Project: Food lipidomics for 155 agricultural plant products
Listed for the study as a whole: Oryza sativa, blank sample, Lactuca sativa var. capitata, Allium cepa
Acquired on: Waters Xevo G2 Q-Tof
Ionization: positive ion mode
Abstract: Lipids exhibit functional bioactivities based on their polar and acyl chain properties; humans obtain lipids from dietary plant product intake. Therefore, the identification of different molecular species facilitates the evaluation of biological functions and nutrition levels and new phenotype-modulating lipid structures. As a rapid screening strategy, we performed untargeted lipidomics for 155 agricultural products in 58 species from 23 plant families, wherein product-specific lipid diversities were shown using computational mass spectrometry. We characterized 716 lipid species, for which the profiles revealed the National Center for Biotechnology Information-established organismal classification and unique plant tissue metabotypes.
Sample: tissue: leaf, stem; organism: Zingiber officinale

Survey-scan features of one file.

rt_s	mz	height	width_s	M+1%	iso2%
4	190.9584	5.3e2	3	-	-
4	147.9301	5.1e2	2	-	-
5	182.9809	4.0e2	3	-	-
5	170.1335	3.8e2	3	-	-
6	149.9339	5.9e2	2	-	-
6	171.1483	9.6e2	3	-	-
6	155.9749	4.2e2	2	-	-
7	188.9560	5.8e2	4	-	-
7	197.0066	4.5e2	3	-	-
8	188.9591	5.1e2	4	-	-
8	190.9568	4.5e2	2	-	-
8	197.0019	3.9e2	2	-	-
9	169.1346	3.5e2	1	-	-
9	188.9514	6.7e2	1	-	-
9	124.0835	3.4e2	1	-	-
10	142.1204	4.0e2	2	-	-
11	149.9318	9.5e2	9	-	-
11	147.9320	7.2e2	2	-	-
11	171.1510	6.6e2	5	-	-
11	188.9555	4.8e2	2	-	-
13	144.9812	7.1e2	5	-	-
13	207.1558	3.6e2	2	-	-
15	171.1470	5.6e2	6	-	-
15	579.1669	5.4e2	4	53	-
15	553.1640	4.1e2	2	-	-
15	118.0869	8.4e2	4	-	-
15	138.0558	4.9e2	4	-	-
15	475.1296	1.1e3	2	-	-
15	203.1070	1.1e3	13	-	-
15	547.1844	1.0e3	8	-	-
15	104.1079	5.3e2	4	-	-
16	188.0708	1.2e3	5	-	-
16	166.0865	9.3e2	5	-	-
16	383.0863	7.8e2	3	-	-
16	209.0804	4.6e2	12	-	-
18	203.1027	1.2e3	15	-	-
18	132.1029	9.7e2	5	-	-
18	331.1503	9.1e2	10	-	-
18	123.0458	6.2e2	9	-	-
18	881.3664	4.2e2	11	-	-
